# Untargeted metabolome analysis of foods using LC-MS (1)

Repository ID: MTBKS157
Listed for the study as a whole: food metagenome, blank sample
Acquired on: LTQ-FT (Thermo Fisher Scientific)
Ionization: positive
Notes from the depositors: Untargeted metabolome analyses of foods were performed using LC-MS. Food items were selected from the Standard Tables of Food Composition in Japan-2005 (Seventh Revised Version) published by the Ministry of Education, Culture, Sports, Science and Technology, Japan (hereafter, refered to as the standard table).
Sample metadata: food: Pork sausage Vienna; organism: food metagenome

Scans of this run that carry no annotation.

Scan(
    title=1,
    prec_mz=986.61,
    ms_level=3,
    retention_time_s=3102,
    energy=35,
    mz=[969.6096, 873.5784, 968.5576, 855.5309, 951.6731, 832.7560, 970.6133, 815.6904, 775.5242, 741.6562, 950.8508, 895.6182, 492.5238, 827.4763],
    RelativeIntensity=[100, 77, 58, 25, 17, 14, 12, 11, 9, 8, 7, 7, 6, 6]
)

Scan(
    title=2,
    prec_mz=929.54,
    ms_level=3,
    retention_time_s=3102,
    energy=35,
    mz=[816.6518, 912.5303, 781.4964, 798.5510, 895.4085, 894.0729, 756.4559, 880.4763, 758.4565, 597.6562, 718.1021, 644.3284, 435.5067, 729.4835],
    RelativeIntensity=[100, 69, 37, 22, 11, 11, 8, 7, 6, 6, 6, 5, 5, 5]
)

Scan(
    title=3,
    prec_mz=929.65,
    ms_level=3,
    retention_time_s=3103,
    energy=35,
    mz=[816.6249, 912.5695, 756.6157, 798.4078, 642.4398, 815.8724, 758.4095, 884.6887, 350.3020, 832.6429, 677.3499, 495.2990, 695.2448, 585.9739],
    RelativeIntensity=[100, 74, 29, 22, 11, 11, 10, 10, 9, 9, 8, 8, 8, 7]
)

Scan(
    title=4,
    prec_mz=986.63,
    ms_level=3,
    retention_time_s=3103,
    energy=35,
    mz=[873.6490, 969.8840, 968.4803, 969.2751, 810.5786, 787.6061, 669.3732, 951.6902, 862.2279, 719.5809, 856.8492, 775.3176, 803.4191, 855.0050],
    RelativeIntensity=[100, 37, 35, 21, 18, 16, 14, 11, 11, 9, 8, 5, 4, 4]
)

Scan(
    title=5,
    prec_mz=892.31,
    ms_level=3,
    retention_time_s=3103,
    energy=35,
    mz=[775.2731, 575.2041, 793.1839, 874.2567, 662.2490, 593.1456, 875.4695, 680.3156, 763.4518, 856.9653, 758.1837, 658.2690],
    RelativeIntensity=[100, 17, 13, 13, 10, 9, 8, 6, 5, 4, 2, 2]
)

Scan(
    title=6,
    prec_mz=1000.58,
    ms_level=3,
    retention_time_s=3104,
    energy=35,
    mz=[887.5460, 983.7416, 775.6153, 982.8003, 869.5157, 870.5116, 758.5487, 824.6396, 684.5831, 644.2197, 757.8273, 695.1846, 958.5156, 829.6747],
    RelativeIntensity=[100, 44, 20, 19, 12, 8, 7, 6, 5, 5, 5, 5, 4, 4]
)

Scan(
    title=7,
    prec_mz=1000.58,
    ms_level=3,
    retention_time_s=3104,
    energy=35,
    mz=[887.6254, 846.5902, 688.3457, 983.5054, 775.4583, 464.2869, 869.5015, 758.5095, 938.8008, 293.7566, 809.3357, 644.2708, 715.5011],
    RelativeIntensity=[100, 28, 26, 23, 20, 18, 16, 15, 5, 4, 4, 3, 2]
)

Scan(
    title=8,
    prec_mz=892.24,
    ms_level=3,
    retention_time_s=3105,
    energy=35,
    mz=[775.1556, 874.4367, 575.0970, 875.3789, 792.8170, 746.3431, 692.3149, 856.7079, 342.9011, 662.2339, 593.5839, 706.5058, 680.4045, 757.3755],
    RelativeIntensity=[100, 17, 9, 7, 6, 6, 6, 5, 4, 4, 3, 3, 3, 3]
)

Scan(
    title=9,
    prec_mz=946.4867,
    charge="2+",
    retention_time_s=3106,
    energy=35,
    mz=[892.2708, 1000.6967, 775.3055, 1099.7334, 1604.6667, 1849.6560, 1830.7028, 1117.1735, 880.7670, 575.4175, 793.1894, 830.4016, 815.1407, 812.4273],
    RelativeIntensity=[100, 98, 43, 19, 14, 13, 11, 11, 8, 8, 6, 6, 6, 5]
)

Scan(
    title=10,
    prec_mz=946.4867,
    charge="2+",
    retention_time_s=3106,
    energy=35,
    mz=[892.3288, 1000.5423, 775.3819, 1604.3340, 1862.2506, 1868.1600, 1099.7754, 1400.6947, 893.3257, 492.4885, 1001.6917, 1117.3730, 793.1212, 1605.2802],
    RelativeIntensity=[100, 78, 39, 18, 17, 15, 14, 12, 12, 12, 12, 11, 11, 7]
)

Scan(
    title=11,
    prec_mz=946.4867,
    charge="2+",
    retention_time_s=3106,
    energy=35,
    mz=[892.3531, 1001.6641, 1000.6743, 893.3609, 775.4135, 776.5215, 1605.7396, 1100.7039, 1117.3254, 881.4111, 1118.4359, 575.1146, 793.2510, 492.3952],
    RelativeIntensity=[100, 79, 69, 55, 53, 24, 14, 12, 12, 11, 10, 10, 9, 9]
)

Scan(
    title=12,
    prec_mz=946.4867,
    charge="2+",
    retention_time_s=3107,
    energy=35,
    mz=[893.2836, 1001.5927, 1000.6138, 894.3939, 892.2783, 1002.5561, 776.3401, 775.2779, 777.3992, 1605.9708, 1301.7963, 1118.6471, 1606.9982, 881.9612],
    RelativeIntensity=[100, 86, 82, 55, 40, 39, 38, 27, 26, 23, 16, 14, 13, 13]
)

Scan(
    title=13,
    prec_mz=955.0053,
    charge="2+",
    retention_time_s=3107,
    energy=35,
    mz=[1813.0182, 1907.2716, 1845.9689, 1893.8708, 850.7405, 739.4839, 906.6548, 1198.8503, 1192.8464, 1857.1195, 1871.3450, 1867.7703, 604.2097, 340.3191],
    RelativeIntensity=[100, 55, 50, 45, 24, 22, 18, 17, 14, 12, 12, 9, 7, 6]
)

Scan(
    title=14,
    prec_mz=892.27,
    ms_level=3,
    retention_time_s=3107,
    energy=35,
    mz=[775.3088, 662.2506, 575.0647, 874.7316, 792.8618, 593.0489, 776.5446, 458.2917, 793.5680, 757.9926, 856.1868, 557.4052, 642.6273, 875.4374],
    RelativeIntensity=[100, 26, 25, 22, 14, 10, 8, 8, 7, 7, 6, 6, 6, 5]
)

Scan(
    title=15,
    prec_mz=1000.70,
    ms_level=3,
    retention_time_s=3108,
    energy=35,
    mz=[887.5028, 869.5068, 983.7151, 775.7290, 758.5459, 982.9807, 827.1069, 812.7080, 645.5306, 852.6813, 509.2566, 644.6452, 662.8043, 835.3433],
    RelativeIntensity=[100, 59, 38, 35, 26, 24, 17, 9, 6, 5, 5, 5, 5, 5]
)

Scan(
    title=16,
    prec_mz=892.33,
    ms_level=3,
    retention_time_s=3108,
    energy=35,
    mz=[775.1449, 793.1495, 575.3762, 874.4793, 875.4830, 662.2147, 857.5116, 486.2822, 593.4207, 649.4782, 856.6332, 711.4572, 757.2977, 628.1285],
    RelativeIntensity=[100, 28, 15, 15, 15, 14, 7, 6, 5, 5, 5, 4, 4, 4]
)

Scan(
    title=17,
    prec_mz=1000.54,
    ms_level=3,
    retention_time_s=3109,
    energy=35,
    mz=[887.6423, 983.6173, 982.8650, 869.5519, 758.5202, 644.3031, 775.5901, 602.5129, 846.6637, 532.3188, 815.6254, 627.4358, 938.5271, 733.4286],
    RelativeIntensity=[100, 55, 47, 22, 13, 10, 10, 9, 8, 7, 7, 6, 6, 6]
)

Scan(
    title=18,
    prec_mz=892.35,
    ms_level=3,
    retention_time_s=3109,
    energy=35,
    mz=[593.2481, 776.7813, 864.7320, 575.1217, 775.0344, 475.7872, 667.3572, 247.6297, 757.5519, 662.6525, 775.7316, 619.6907, 875.6024],
    RelativeIntensity=[100, 72, 53, 48, 45, 44, 38, 34, 28, 28, 25, 22, 12]
)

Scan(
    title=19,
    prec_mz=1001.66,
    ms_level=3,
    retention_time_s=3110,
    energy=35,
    mz=[888.4819, 983.8979, 984.7694, 870.5654, 776.5796, 871.5198, 714.5811, 887.3088, 758.6754, 983.1035, 685.3103, 759.8101, 723.4661, 847.9004],
    RelativeIntensity=[100, 80, 70, 39, 24, 20, 14, 14, 13, 13, 13, 12, 9, 8]
)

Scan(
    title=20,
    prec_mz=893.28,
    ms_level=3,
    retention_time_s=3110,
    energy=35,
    mz=[775.3210, 776.1577, 680.4145, 575.2439, 476.2836, 793.1635, 504.3607, 641.5293, 758.9973, 576.0919, 629.3596, 874.2266, 794.5359, 477.1467],
    RelativeIntensity=[100, 52, 19, 17, 15, 14, 13, 11, 9, 8, 7, 7, 7, 6]
)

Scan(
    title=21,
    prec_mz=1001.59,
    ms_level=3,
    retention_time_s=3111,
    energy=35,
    mz=[984.6873, 888.6765, 983.6831, 776.5390, 510.4629, 967.0986, 628.6185, 870.4495, 887.7653, 815.5686, 939.8798, 775.4277, 777.9062, 678.6558],
    RelativeIntensity=[100, 80, 54, 25, 24, 22, 21, 16, 14, 11, 10, 10, 9, 8]
)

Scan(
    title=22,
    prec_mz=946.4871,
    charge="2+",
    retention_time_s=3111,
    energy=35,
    mz=[892.3104, 1000.6122, 775.4056, 1604.6926, 1400.6322, 1117.3328, 1099.6589, 893.4108, 492.3740, 1299.7843, 1001.5494, 1605.8099, 793.1758, 830.5463],
    RelativeIntensity=[100, 93, 43, 21, 16, 16, 9, 8, 7, 6, 6, 5, 5, 4]
)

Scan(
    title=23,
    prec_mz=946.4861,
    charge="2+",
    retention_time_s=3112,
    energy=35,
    mz=[892.3759, 1000.6058, 775.3080, 1604.6704, 881.2220, 1750.9542, 932.2493, 1116.9391, 1299.7343, 492.4413, 1212.9170, 832.6339, 1117.6650, 925.9224],
    RelativeIntensity=[100, 71, 37, 20, 17, 12, 12, 10, 8, 8, 8, 7, 7, 7]
)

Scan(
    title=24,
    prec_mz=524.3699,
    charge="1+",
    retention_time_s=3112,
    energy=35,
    mz=[506.4877, 184.0631, 478.7726, 448.2864, 508.3503],
    RelativeIntensity=[100, 16, 4, 3, 3]
)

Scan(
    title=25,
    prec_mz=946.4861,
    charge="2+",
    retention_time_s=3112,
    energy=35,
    mz=[892.3091, 1001.6013, 893.2481, 1000.5670, 775.3144, 776.4225, 1100.6705, 1605.5638, 1401.5533, 1118.3376, 1117.1040, 1400.6642, 492.4613, 1300.8837],
    RelativeIntensity=[100, 85, 69, 67, 43, 38, 23, 22, 18, 15, 13, 11, 11, 10]
)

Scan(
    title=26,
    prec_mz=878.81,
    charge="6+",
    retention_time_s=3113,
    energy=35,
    mz=[1947.6960, 958.8499, 934.1077, 1989.7635, 927.4673, 1026.8959, 1819.5804, 901.7095, 934.7227, 1916.5316, 767.4942, 1026.1284, 959.5578, 1005.4651],
    RelativeIntensity=[100, 53, 25, 24, 10, 10, 10, 8, 8, 8, 7, 7, 7, 6]
)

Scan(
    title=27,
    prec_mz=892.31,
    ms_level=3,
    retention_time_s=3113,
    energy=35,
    mz=[775.1252, 575.1452, 874.3874, 875.4431, 662.1488, 793.0646, 286.6099, 857.4450, 467.9478, 667.5748, 593.0833, 746.8669, 458.3348, 776.3337],
    RelativeIntensity=[100, 16, 16, 14, 13, 13, 8, 8, 7, 6, 5, 4, 4, 4]
)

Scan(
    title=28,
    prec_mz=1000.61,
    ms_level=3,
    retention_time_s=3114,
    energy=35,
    mz=[887.4662, 983.6356, 982.6244, 869.6101, 775.5605, 870.3358, 758.5176, 733.6997, 662.6278, 689.6606, 824.8052, 300.9999, 966.6780, 696.6311],
    RelativeIntensity=[100, 53, 33, 32, 18, 15, 14, 9, 8, 8, 7, 7, 7, 7]
)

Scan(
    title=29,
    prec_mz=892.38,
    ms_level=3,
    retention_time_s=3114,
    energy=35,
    mz=[775.0126, 793.2150, 763.6271, 875.4393, 757.8892, 575.4586, 662.4707, 486.3370, 493.7272, 267.5238, 649.5351, 846.7709, 592.8880, 776.5918],
    RelativeIntensity=[100, 21, 18, 14, 13, 12, 12, 11, 10, 10, 8, 7, 6, 5]
)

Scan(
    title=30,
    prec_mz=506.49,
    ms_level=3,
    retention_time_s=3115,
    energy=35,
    mz=[447.3029, 490.4309, 311.4476, 331.6016],
    RelativeIntensity=[100, 3, 3, 2]
)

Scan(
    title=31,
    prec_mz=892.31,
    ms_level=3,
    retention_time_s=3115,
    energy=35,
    mz=[775.2811, 793.1601, 680.4953, 874.4355, 649.3214, 476.4626, 839.5574, 856.4200, 593.3937, 458.9838, 662.2283, 526.0642],
    RelativeIntensity=[100, 36, 14, 13, 9, 9, 7, 5, 4, 4, 3, 2]
)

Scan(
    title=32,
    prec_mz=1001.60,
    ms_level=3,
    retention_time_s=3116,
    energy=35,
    mz=[888.1868, 888.8217, 984.6118, 776.6650, 847.6237, 923.7424, 870.7889, 702.4194, 983.9706, 763.7285, 853.3622, 688.6178, 603.3344, 696.3579],
    RelativeIntensity=[100, 85, 63, 29, 27, 26, 25, 23, 19, 17, 15, 15, 10, 10]
)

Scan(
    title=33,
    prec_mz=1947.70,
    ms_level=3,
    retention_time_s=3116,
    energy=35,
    mz=[1923.5608, 1916.3015, 1879.2910, 1947.7151, 1911.1838, 1934.7075, 1760.0681],
    RelativeIntensity=[100, 46, 18, 6, 4, 3, 2]
)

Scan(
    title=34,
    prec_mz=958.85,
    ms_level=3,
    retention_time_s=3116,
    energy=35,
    mz=[759.4266, 340.1005, 955.4707, 490.0372],
    RelativeIntensity=[100, 56, 52, 38]
)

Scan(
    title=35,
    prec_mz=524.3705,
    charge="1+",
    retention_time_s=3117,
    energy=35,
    mz=[506.3965, 184.0618],
    RelativeIntensity=[100, 12]
)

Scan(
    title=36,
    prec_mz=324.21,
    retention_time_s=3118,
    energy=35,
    mz=[268.1676],
    RelativeIntensity=[100]
)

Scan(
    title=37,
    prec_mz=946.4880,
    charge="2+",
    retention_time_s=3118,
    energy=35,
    mz=[892.3160, 1001.6218, 893.3136, 775.4386, 776.6158, 1605.6477, 1000.4592, 1191.4563, 1861.9486, 1118.4978, 1796.8468, 576.2228, 1099.5400, 1888.4427],
    RelativeIntensity=[100, 96, 61, 54, 38, 33, 28, 24, 22, 19, 18, 17, 17, 15]
)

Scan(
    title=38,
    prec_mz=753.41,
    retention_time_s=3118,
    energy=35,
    mz=[718.1624, 739.6808, 709.9711, 709.0759, 517.0024, 698.8695, 684.5457, 736.2961, 633.2081, 526.5235, 421.8177, 704.0112, 369.6953, 574.6514],
    RelativeIntensity=[100, 62, 48, 31, 29, 29, 27, 26, 25, 23, 22, 21, 20, 19]
)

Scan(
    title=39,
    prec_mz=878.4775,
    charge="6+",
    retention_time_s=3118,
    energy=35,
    mz=[958.8959, 1939.6539, 1900.3124, 934.1650, 920.2167, 1989.3077, 959.5061, 1997.0538, 846.4246, 1026.7275, 818.0963, 1985.6337, 1055.3339, 1878.5900],
    RelativeIntensity=[100, 70, 59, 56, 38, 27, 25, 25, 24, 23, 20, 19, 14, 14]
)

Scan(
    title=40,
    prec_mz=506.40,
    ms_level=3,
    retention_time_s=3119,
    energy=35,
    mz=[447.3908, 311.2014, 323.3825, 163.0052, 478.4970],
    RelativeIntensity=[100, 13, 4, 3, 2]
)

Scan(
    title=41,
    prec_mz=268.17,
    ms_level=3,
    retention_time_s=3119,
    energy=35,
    mz=[212.0334, 252.1850],
    RelativeIntensity=[100, 7]
)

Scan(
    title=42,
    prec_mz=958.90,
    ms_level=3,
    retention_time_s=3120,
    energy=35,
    mz=[893.1351, 818.1422, 931.9044, 927.1535, 437.1279, 941.1513, 563.7590, 673.5734, 843.4642, 393.2964, 877.7087, 331.2090, 351.9709, 443.1185],
    RelativeIntensity=[100, 77, 44, 30, 19, 10, 9, 9, 8, 7, 5, 4, 4, 4]
)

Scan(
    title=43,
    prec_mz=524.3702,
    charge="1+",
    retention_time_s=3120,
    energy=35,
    mz=[506.4385, 184.0120, 436.8630, 507.1141, 362.4059],
    RelativeIntensity=[100, 16, 3, 3, 2]
)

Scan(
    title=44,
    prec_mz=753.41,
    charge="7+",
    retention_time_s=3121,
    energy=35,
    mz=[821.4159, 1940.8119, 1994.5868, 767.3818, 934.2002, 958.9990, 1981.6497, 800.5184, 818.1622, 777.6474, 717.9382, 864.1047, 822.1992, 920.2071],
    RelativeIntensity=[100, 95, 75, 45, 43, 42, 40, 33, 31, 21, 20, 17, 16, 16]
)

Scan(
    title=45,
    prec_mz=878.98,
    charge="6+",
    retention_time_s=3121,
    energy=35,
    mz=[959.0562, 934.2995, 1999.5211, 1954.5520, 919.9451, 901.6367, 1026.7362, 718.1855, 1980.9410, 1055.7961, 1012.4775, 935.0645, 818.4078, 1005.8313],
    RelativeIntensity=[100, 65, 49, 17, 17, 15, 12, 10, 9, 9, 7, 7, 7, 6]
)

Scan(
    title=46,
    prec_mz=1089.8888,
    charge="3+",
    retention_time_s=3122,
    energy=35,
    mz=[1969.5533, 1946.3098, 1063.7275, 1994.0979, 1983.6542, 1914.6735, 1124.2314],
    RelativeIntensity=[100, 11, 8, 8, 3, 2, 2]
)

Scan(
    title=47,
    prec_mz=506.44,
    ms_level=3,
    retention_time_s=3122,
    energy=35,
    mz=[447.3916, 311.5019, 492.1719, 162.7843, 166.1553],
    RelativeIntensity=[100, 5, 4, 3, 2]
)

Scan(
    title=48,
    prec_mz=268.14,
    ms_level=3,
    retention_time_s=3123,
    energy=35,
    mz=[212.0648, 252.1109],
    RelativeIntensity=[100, 5]
)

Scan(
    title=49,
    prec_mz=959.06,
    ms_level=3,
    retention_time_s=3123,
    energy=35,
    mz=[934.5203, 893.1562, 674.3794, 635.5395, 387.3652, 855.0994, 555.5012, 307.1372, 675.5846, 745.5743, 592.4602, 542.5462, 689.7930, 557.6481],
    RelativeIntensity=[100, 52, 49, 45, 30, 28, 27, 16, 16, 13, 12, 12, 10, 10]
)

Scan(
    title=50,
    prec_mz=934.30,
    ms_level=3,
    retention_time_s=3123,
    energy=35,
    mz=[914.5455, 713.0441, 348.4155, 839.3195, 920.9647, 846.4139, 557.8148, 649.0917, 435.7036, 387.4398],
    RelativeIntensity=[100, 85, 84, 72, 44, 27, 20, 20, 13, 12]
)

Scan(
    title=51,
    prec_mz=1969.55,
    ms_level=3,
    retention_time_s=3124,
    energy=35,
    mz=[1864.3022, 1941.4817, 1875.9822, 1959.5015, 1937.7192, 1961.9822, 1938.3313, 1903.4285, 1946.3699, 1923.3005, 1922.6736, 1848.1653, 1880.3860, 1940.2983],
    RelativeIntensity=[100, 92, 54, 36, 34, 31, 14, 11, 11, 9, 9, 7, 6, 5]
)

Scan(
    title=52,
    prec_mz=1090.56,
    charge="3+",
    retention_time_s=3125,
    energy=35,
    mz=[1063.6726, 1964.4279, 1178.2212, 1999.6986, 1128.1372, 1957.5875, 1920.6340, 1124.3721, 1984.1849, 1868.0099, 1995.1927, 1913.7761, 1898.4969, 1013.1852],
    RelativeIntensity=[100, 71, 52, 41, 34, 31, 30, 30, 22, 21, 19, 15, 15, 15]
)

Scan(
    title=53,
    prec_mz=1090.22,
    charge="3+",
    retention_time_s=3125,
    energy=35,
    mz=[1970.8060, 1929.1469, 1965.1683, 1945.2411, 1801.2644, 1946.4083, 1932.9125, 1987.2904, 1063.6714, 1976.6178, 1979.8470, 1971.8683, 1985.6205, 1978.5421],
    RelativeIntensity=[100, 91, 72, 60, 49, 42, 41, 27, 23, 20, 20, 18, 17, 15]
)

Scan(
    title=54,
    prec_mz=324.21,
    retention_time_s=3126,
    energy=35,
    mz=[268.1625, 212.1224],
    RelativeIntensity=[100, 4]
)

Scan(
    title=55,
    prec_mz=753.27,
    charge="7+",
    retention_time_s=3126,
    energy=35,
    mz=[1989.6755, 821.3423, 1997.9047, 1983.0094, 767.3282, 933.9385, 846.1607, 818.2217, 1857.1901, 958.8089, 927.4424, 822.2330, 934.6740, 800.3735],
    RelativeIntensity=[100, 65, 62, 57, 41, 39, 34, 33, 22, 18, 18, 18, 16, 16]
)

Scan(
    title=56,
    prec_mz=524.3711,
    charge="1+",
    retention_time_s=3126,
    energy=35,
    mz=[507.4649, 506.4088, 184.0566, 438.2207, 184.9537, 494.4991, 515.8937, 448.1425],
    RelativeIntensity=[100, 88, 17, 6, 5, 4, 3, 3]
)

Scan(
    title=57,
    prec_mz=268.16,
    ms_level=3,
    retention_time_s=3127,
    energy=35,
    mz=[212.1122, 252.0994],
    RelativeIntensity=[100, 5]
)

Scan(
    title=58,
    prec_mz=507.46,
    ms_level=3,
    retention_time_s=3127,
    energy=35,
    mz=[448.4392, 447.3492, 465.1231, 365.4515, 314.1208, 311.9519, 324.6047],
    RelativeIntensity=[100, 37, 16, 8, 7, 4, 3]
)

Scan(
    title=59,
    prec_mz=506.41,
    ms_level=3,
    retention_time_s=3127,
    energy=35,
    mz=[448.2902, 447.3600, 311.0610, 222.9887, 181.0946, 463.2632, 185.1594, 253.6669],
    RelativeIntensity=[100, 99, 19, 16, 14, 10, 4, 3]
)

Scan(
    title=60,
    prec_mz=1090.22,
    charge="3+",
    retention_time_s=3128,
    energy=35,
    mz=[1979.3925, 1977.9647, 1900.9753, 1982.4198, 1890.7657, 1957.1481, 1040.9253, 1990.7618, 1875.8851, 1859.9725, 1831.8904, 1916.7037, 1935.5416, 1124.3417],
    RelativeIntensity=[100, 74, 40, 37, 37, 36, 32, 29, 28, 25, 24, 22, 22, 20]
)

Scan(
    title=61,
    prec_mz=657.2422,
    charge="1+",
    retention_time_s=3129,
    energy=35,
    mz=[520.2134, 492.3188, 355.1354, 380.1869],
    RelativeIntensity=[100, 9, 8, 4]
)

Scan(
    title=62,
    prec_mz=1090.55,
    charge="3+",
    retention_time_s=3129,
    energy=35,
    mz=[1955.5383, 1923.3204, 1984.9535, 1986.5807, 1981.9535, 1963.7913, 1979.5651, 1966.6184, 1891.0702, 1914.0919, 1063.9673, 1947.0491, 1953.9042, 1949.9348],
    RelativeIntensity=[100, 95, 93, 49, 37, 25, 25, 24, 23, 23, 19, 18, 18, 17]
)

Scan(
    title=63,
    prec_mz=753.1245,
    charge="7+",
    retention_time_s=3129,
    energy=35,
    mz=[934.2993, 1994.7629, 1982.2177, 1978.1506, 821.4014, 800.6755, 844.0567, 1887.6110, 1993.7494, 846.5775, 818.0556, 1966.5852, 810.0838, 768.0257],
    RelativeIntensity=[100, 95, 90, 83, 70, 39, 39, 39, 32, 31, 29, 27, 26, 23]
)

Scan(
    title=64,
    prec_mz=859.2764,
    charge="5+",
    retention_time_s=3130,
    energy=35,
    mz=[1953.1746, 1841.3622, 1993.6731, 1998.1012, 938.1489, 1803.7927, 836.8869, 914.8804, 1989.7059, 1921.7157, 1940.8641, 1971.2343, 1584.7880, 1936.0178],
    RelativeIntensity=[100, 57, 47, 27, 18, 16, 13, 12, 10, 9, 9, 9, 6, 6]
)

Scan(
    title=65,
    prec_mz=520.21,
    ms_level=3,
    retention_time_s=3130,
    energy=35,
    mz=[380.2407, 216.9860, 355.2363, 492.3381, 323.2150, 329.2416, 311.1529, 362.3961, 383.1366, 157.1616, 148.7848, 418.4382],
    RelativeIntensity=[100, 72, 46, 44, 11, 8, 6, 5, 5, 3, 2, 2]
)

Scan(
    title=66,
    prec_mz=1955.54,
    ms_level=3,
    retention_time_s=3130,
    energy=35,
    mz=[1929.4719, 1933.9624, 1946.3645, 1889.3354, 1948.3528, 1940.6433, 1865.2561, 1876.8594, 1951.4070, 1875.5422, 1839.8081, 1943.8220, 579.6315, 1615.4036],
    RelativeIntensity=[100, 91, 75, 73, 60, 53, 45, 41, 29, 14, 13, 12, 10, 9]
)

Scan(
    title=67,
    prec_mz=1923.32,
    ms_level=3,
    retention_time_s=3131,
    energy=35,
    mz=[1868.1968, 1891.4302, 1873.9961, 1876.4043, 1849.3545, 1920.1475, 1903.3364, 1865.8557, 1910.2810, 1877.7776],
    RelativeIntensity=[100, 96, 28, 19, 13, 9, 9, 6, 5, 5]
)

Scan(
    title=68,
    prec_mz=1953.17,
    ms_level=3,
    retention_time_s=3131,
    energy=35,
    mz=[1876.3308, 1902.4800, 1905.9280, 1895.7742, 1839.3506, 1693.8467, 1945.0991, 1889.1421, 1891.0940, 1875.3157, 1863.4456, 760.5039, 1951.2202, 1922.3079],
    RelativeIntensity=[100, 33, 19, 18, 5, 5, 5, 4, 3, 3, 3, 3, 3, 2]
)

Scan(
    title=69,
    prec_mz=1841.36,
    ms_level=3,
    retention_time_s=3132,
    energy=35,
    mz=[1786.4452, 1744.8938, 1829.1149, 1816.4841, 1831.2764, 1591.4910, 1788.8735, 1833.9076, 1797.6561, 1431.4077, 1658.6666, 1817.5504, 1705.0238, 1740.3420],
    RelativeIntensity=[100, 42, 40, 31, 30, 28, 21, 15, 11, 11, 11, 11, 6, 5]
)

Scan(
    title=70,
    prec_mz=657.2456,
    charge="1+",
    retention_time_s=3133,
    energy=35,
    mz=[520.2259, 492.2109, 355.1182, 380.2173],
    RelativeIntensity=[100, 12, 7, 5]
)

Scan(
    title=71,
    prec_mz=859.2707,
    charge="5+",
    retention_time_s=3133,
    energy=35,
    mz=[1913.4708, 914.7164, 1942.3658, 1986.4926, 938.0953, 895.4114, 1902.7205, 938.7366, 1934.9767, 843.8807, 1955.7538, 1989.9670, 1966.6449, 963.5904],
    RelativeIntensity=[100, 88, 70, 47, 46, 39, 37, 34, 32, 30, 26, 25, 19, 19]
)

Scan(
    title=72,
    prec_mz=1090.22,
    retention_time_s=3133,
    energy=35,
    mz=[1062.6033, 516.4406, 751.3430, 1008.2756, 1061.3816],
    RelativeIntensity=[100, 86, 61, 47, 19]
)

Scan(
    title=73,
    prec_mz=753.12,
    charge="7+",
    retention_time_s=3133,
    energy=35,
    mz=[1920.6238, 1972.4117, 767.3597, 1987.4008, 1871.3678, 1826.3551, 887.0532, 739.7684, 1993.3849, 717.8361, 1969.3563, 1961.6052, 934.7408, 958.8904],
    RelativeIntensity=[100, 73, 63, 63, 45, 33, 29, 27, 27, 22, 21, 17, 17, 16]
)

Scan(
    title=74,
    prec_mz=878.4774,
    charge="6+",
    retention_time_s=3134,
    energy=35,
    mz=[934.2773, 1872.7452, 1826.5968, 959.5173, 1979.1469, 1026.5372, 958.8193, 1974.6691, 1985.3461, 800.3511, 950.4105, 818.0289, 1942.1735, 844.4084],
    RelativeIntensity=[100, 88, 62, 48, 42, 37, 36, 31, 26, 23, 19, 18, 17, 16]
)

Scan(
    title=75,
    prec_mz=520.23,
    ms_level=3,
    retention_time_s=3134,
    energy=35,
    mz=[380.2260, 492.3226, 355.1649, 217.1233, 383.1564, 260.1423, 323.2267, 286.1599, 382.3118, 329.0565, 362.0922],
    RelativeIntensity=[100, 44, 39, 16, 7, 3, 3, 3, 3, 2, 2]
)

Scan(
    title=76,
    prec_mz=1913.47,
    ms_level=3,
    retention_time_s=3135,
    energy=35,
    mz=[1877.7996, 1897.8325, 1901.8945, 1724.7078, 1842.6292, 1693.4746, 1208.1243, 1788.9900, 1257.6267, 1782.6990, 1799.1411, 1888.9705, 1791.2896, 1902.7979],
    RelativeIntensity=[100, 21, 18, 17, 17, 16, 13, 13, 12, 11, 11, 10, 9, 7]
)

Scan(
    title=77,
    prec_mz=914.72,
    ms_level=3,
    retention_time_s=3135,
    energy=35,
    mz=[565.1815, 610.1758, 270.2463, 522.4684, 424.6933, 856.5051, 544.5569],
    RelativeIntensity=[100, 75, 46, 40, 34, 33, 12]
)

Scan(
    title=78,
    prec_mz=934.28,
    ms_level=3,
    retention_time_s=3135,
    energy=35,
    mz=[855.3248, 657.9140, 778.5761, 508.3044, 306.5333, 327.8641, 307.1771, 461.1797, 376.4893, 434.7294, 352.1926, 521.3157],
    RelativeIntensity=[100, 23, 15, 14, 13, 9, 9, 8, 7, 7, 6, 5]
)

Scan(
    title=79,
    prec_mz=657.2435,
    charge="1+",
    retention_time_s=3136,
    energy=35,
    mz=[520.2576, 492.1499, 355.1122, 380.2277, 626.4410],
    RelativeIntensity=[100, 17, 13, 6, 3]
)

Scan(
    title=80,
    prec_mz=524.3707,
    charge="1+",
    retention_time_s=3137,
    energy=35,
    mz=[506.4299, 507.5158, 184.0894, 467.4611, 264.9149],
    RelativeIntensity=[100, 89, 25, 3, 2]
)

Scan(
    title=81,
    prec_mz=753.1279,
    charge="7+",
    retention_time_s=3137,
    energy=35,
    mz=[1994.3499, 1937.9275, 821.5327, 1969.9442, 934.2145, 1952.0692, 844.1961, 846.2098, 817.9376, 887.1865, 1808.7440, 767.7708, 959.0070, 810.2473],
    RelativeIntensity=[100, 70, 29, 24, 18, 17, 15, 14, 11, 11, 9, 9, 8, 7]
)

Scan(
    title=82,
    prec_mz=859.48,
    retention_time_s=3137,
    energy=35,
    mz=[843.2856, 704.3013, 822.8423, 820.1003, 844.0262, 795.9520, 684.6064, 823.7435, 830.1721, 444.1424, 741.5755, 670.6287, 841.5186, 772.5332],
    RelativeIntensity=[100, 62, 59, 56, 56, 54, 52, 49, 43, 35, 34, 31, 30, 25]
)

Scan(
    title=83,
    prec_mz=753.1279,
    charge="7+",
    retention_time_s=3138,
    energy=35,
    mz=[1997.4940, 1936.0170, 1978.6049, 1980.9940, 1918.1356, 1960.0247, 1987.1957, 1901.0406, 959.2748, 844.0289, 800.9249, 1990.9742, 893.3376, 709.9186],
    RelativeIntensity=[100, 73, 52, 35, 34, 26, 24, 21, 21, 19, 19, 18, 17, 16]
)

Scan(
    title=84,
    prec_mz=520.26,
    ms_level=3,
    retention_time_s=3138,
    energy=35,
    mz=[380.2051, 355.1774, 492.1656, 217.0540, 323.2825, 383.1732, 260.1430, 362.2421, 297.2564],
    RelativeIntensity=[100, 43, 26, 18, 5, 4, 3, 2, 2]
)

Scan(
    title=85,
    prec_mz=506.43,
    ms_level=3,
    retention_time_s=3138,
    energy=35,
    mz=[447.3758, 448.3594, 311.6859, 489.3802, 165.8995, 312.7527, 267.5665],
    RelativeIntensity=[100, 37, 5, 3, 3, 3, 2]
)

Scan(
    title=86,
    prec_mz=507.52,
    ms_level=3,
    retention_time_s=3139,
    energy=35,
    mz=[448.3573, 447.4921, 430.2951, 151.8288, 163.1326, 357.9168],
    RelativeIntensity=[100, 12, 6, 5, 3, 2]
)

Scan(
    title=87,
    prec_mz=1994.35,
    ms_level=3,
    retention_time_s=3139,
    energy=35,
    mz=[1985.7302, 1954.3149, 1971.2898, 1970.0579, 1948.0007, 1960.8582, 1973.5632, 1952.0847, 1977.8943, 1928.8274, 1983.6265, 1967.3098, 1991.2793, 1962.8875],
    RelativeIntensity=[100, 64, 8, 7, 6, 5, 5, 5, 4, 3, 3, 2, 2, 2]
)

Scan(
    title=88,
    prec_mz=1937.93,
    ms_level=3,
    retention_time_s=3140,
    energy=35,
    mz=[1917.6550, 1933.2659, 1877.1072, 1779.2554, 1934.4663, 1888.1609, 1906.8350, 1871.4819],
    RelativeIntensity=[100, 40, 7, 5, 5, 5, 4, 2]
)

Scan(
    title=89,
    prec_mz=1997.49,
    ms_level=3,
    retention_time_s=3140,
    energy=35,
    mz=[1995.1855, 1956.9619, 1871.3611, 1969.9404, 1938.2605, 1982.6965, 1896.6772, 1991.5146, 1976.0076, 1953.4915, 1895.8760, 1955.7312, 1987.4421, 1934.8936],
    RelativeIntensity=[100, 64, 47, 40, 34, 32, 28, 17, 14, 13, 12, 12, 11, 8]
)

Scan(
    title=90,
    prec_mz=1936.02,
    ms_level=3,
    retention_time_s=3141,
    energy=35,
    mz=[1933.1924, 1905.6855, 1854.9751, 1610.3042, 1866.5042, 1891.0508, 1908.1797, 1909.1487, 1919.1282, 1894.0740, 1460.0581, 1931.9875, 1748.6487, 1898.8777],
    RelativeIntensity=[100, 88, 54, 47, 46, 35, 35, 30, 26, 25, 22, 19, 18, 17]
)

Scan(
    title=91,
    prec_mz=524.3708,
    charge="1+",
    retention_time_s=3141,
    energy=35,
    mz=[506.4178, 184.1145, 426.4563],
    RelativeIntensity=[100, 13, 2]
)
